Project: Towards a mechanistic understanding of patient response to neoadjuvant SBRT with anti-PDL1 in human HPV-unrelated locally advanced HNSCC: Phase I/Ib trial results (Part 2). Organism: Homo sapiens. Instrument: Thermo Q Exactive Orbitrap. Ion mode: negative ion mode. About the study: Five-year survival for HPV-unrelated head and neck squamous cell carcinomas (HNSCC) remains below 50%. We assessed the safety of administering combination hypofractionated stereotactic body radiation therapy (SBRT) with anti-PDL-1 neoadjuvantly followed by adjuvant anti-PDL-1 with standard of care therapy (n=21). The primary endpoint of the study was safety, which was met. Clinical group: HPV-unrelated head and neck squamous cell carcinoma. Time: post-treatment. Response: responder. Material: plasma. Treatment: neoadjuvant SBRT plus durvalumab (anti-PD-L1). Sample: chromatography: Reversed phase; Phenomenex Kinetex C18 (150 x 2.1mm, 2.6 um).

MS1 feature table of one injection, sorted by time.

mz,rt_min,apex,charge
123.038,4.18,1.1e4,-
96.983,4.18,7.2e3,-
264.952,4.19,1.0e4,-
162.077,4.19,8.2e3,-
183.102,4.19,6.5e3,-
253.866,4.19,8.2e3,-
194.939,4.20,1.4e4,-
246.939,4.20,1.0e4,-
221.067,4.20,9.5e3,-
186.887,4.20,9.0e3,-
113.925,4.20,8.3e3,-
196.894,4.20,7.8e3,-
117.019,4.21,1.0e4,-
180.841,4.22,8.0e3,-
115.002,4.22,8.0e3,-
178.843,4.22,7.4e3,-
238.833,4.23,4.1e4,-
129.018,4.23,1.9e4,-
256.865,4.23,1.5e4,-
153.041,4.23,9.3e3,-
145.922,4.23,9.1e3,-
131.045,4.23,8.8e3,-
126.038,4.23,7.9e3,-
217.072,4.23,7.7e3,-
195.051,4.23,6.7e3,-
165.018,4.23,6.4e3,-
173.956,4.24,2.7e4,-
338.988,4.24,1.4e4,-
155.946,4.25,9.4e3,-
147.030,4.25,1.8e4,-
272.860,4.25,7.2e3,-
150.001,4.26,5.9e3,-
241.217,4.26,5.7e3,-
264.952,4.27,6.0e3,-
194.988,4.28,5.7e3,-
262.818,4.28,5.5e3,-
93.020,4.28,5.2e3,-
111.038,4.28,4.8e3,-
147.019,4.29,8.8e3,-
254.865,4.29,7.9e3,-
123.008,4.29,7.0e3,-
118.013,4.29,5.9e3,-
161.082,4.30,7.8e3,-
133.922,4.30,7.0e3,-
125.928,4.30,6.8e3,-
128.070,4.30,5.9e3,-
124.058,4.30,5.7e3,-
96.976,4.31,2.4e4,-
155.035,4.31,5.8e3,-
133.059,4.33,5.8e3,-
174.933,4.33,4.5e3,-
96.976,4.36,2.4e4,-
214.948,4.36,8.4e3,-
171.040,4.36,7.7e3,-
101.932,4.36,7.4e3,-
137.071,4.36,6.8e3,-
166.025,4.36,6.8e3,-
125.023,4.36,6.5e3,-
126.038,4.36,6.4e3,-
115.002,4.36,6.7e3,-
183.946,4.37,6.3e3,-
340.796,4.37,6.2e3,-
118.028,4.37,4.5e3,-
129.018,4.39,1.3e4,-
176.858,4.39,6.6e3,-
79.016,4.39,6.3e3,-
160.917,4.39,5.4e3,-
110.071,4.39,4.6e3,-
198.953,4.40,1.4e4,-
200.858,4.40,8.8e3,-
163.025,4.40,6.5e3,-
256.846,4.40,6.0e3,-
152.034,4.40,6.0e3,-
241.217,4.40,5.3e3,-
93.020,4.40,5.2e3,-
188.057,4.40,4.6e3,-
124.003,4.40,5.4e3,-
115.002,4.41,6.9e3,-
210.848,4.41,6.4e3,-
154.935,4.41,5.4e3,-
202.072,4.41,5.4e3,-
124.058,4.41,5.1e3,-
183.933,4.41,5.0e3,-
150.001,4.41,4.6e3,-
294.831,4.42,1.2e4,-
131.045,4.43,8.4e3,-
202.928,4.43,4.3e3,-
149.060,4.43,4.0e3,-
129.018,4.44,1.2e4,-
206.850,4.44,6.7e3,-
93.000,4.44,6.5e3,-
125.023,4.44,6.3e3,-
111.044,4.44,5.1e3,-
325.818,4.44,5.2e3,-
126.943,4.45,4.2e3,-
232.978,4.46,4.3e3,-
209.067,4.47,5.0e3,-
210.925,4.47,4.8e3,-
214.859,4.48,5.1e3,-
250.867,4.49,7.7e3,-
96.983,4.49,5.9e3,-
97.028,4.49,5.5e3,-
174.933,4.49,4.9e3,-
201.077,4.49,4.7e3,-
116.078,4.50,6.1e3,-
152.034,4.50,5.5e3,-
131.045,4.53,6.1e3,-
145.061,4.53,5.4e3,-
149.059,4.54,5.3e3,-
145.024,4.54,4.6e3,-
125.928,4.54,5.3e3,-
105.029,4.55,5.6e3,-
89.034,4.55,5.5e3,-
114.055,4.55,5.2e3,-
126.943,4.55,5.2e3,-
92.013,4.55,5.1e3,-
128.070,4.55,5.1e3,-
129.988,4.55,5.0e3,-
264.836,4.56,5.5e3,-
186.887,4.56,3.9e3,-
115.002,4.57,7.1e3,-
123.007,4.57,6.2e3,-
145.922,4.57,4.9e3,-
189.041,4.57,4.1e3,-
178.902,4.57,4.0e3,-
139.075,4.57,3.5e3,-
111.044,4.58,5.5e3,-
482.960,4.58,5.3e3,-
112.936,4.58,5.3e3,-
83.012,4.58,5.1e3,-
213.149,4.58,5.0e3,-
145.097,4.58,4.7e3,-
149.054,4.59,5.9e3,-
196.072,4.59,4.5e3,-
96.976,4.60,2.0e4,-
129.018,4.60,1.4e4,-
115.002,4.60,8.1e3,-
196.854,4.60,7.7e3,-
180.972,4.60,6.1e3,-
118.028,4.60,5.6e3,-
158.035,4.60,5.5e3,-
83.049,4.60,5.4e3,-
209.067,4.60,5.3e3,-
254.865,4.61,5.6e3,-
234.983,4.61,5.4e3,-
93.019,4.61,5.2e3,-
189.888,4.61,4.4e3,-
126.864,4.61,4.4e3,-
299.958,4.62,4.1e3,-
137.071,4.63,5.1e3,-
133.998,4.64,5.7e3,-
125.928,4.64,5.6e3,-
178.887,4.64,5.4e3,-
125.023,4.64,5.1e3,-
164.082,4.64,4.6e3,-
118.941,4.64,4.4e3,-
93.000,4.65,5.7e3,-
96.983,4.65,5.2e3,-
158.046,4.65,4.2e3,-
106.016,4.66,5.8e3,-
124.003,4.66,5.2e3,-
145.024,4.66,4.0e3,-
153.091,4.66,3.9e3,-
163.025,4.67,5.2e3,-
213.185,4.67,4.4e3,-
186.887,4.68,4.7e3,-
210.848,4.69,5.2e3,-
100.014,4.70,6.3e3,-
192.890,4.70,5.3e3,-
142.995,4.70,4.2e3,-
152.034,4.70,3.9e3,-
136.971,4.71,5.2e3,-
213.149,4.71,4.8e3,-
183.066,4.71,4.2e3,-
106.003,4.72,6.7e3,-
121.014,4.72,4.9e3,-
189.041,4.72,4.2e3,-
129.018,4.73,9.4e3,-
111.038,4.73,5.4e3,-
92.013,4.73,4.5e3,-
107.037,4.73,4.3e3,-
189.888,4.74,4.5e3,-
209.849,4.74,5.4e3,-
165.077,4.74,5.3e3,-
174.066,4.74,5.2e3,-
201.077,4.74,5.2e3,-
150.001,4.75,5.6e3,-
254.865,4.76,5.1e3,-
183.933,4.76,5.0e3,-
198.904,4.76,4.6e3,-
114.055,4.76,4.5e3,-
125.023,4.77,4.8e3,-
266.834,4.77,4.5e3,-
196.901,4.78,5.5e3,-
166.993,4.78,4.7e3,-
161.082,4.78,4.4e3,-
116.078,4.78,4.3e3,-
164.082,4.78,4.2e3,-
131.045,4.78,8.8e3,-
68.994,4.78,5.1e3,-
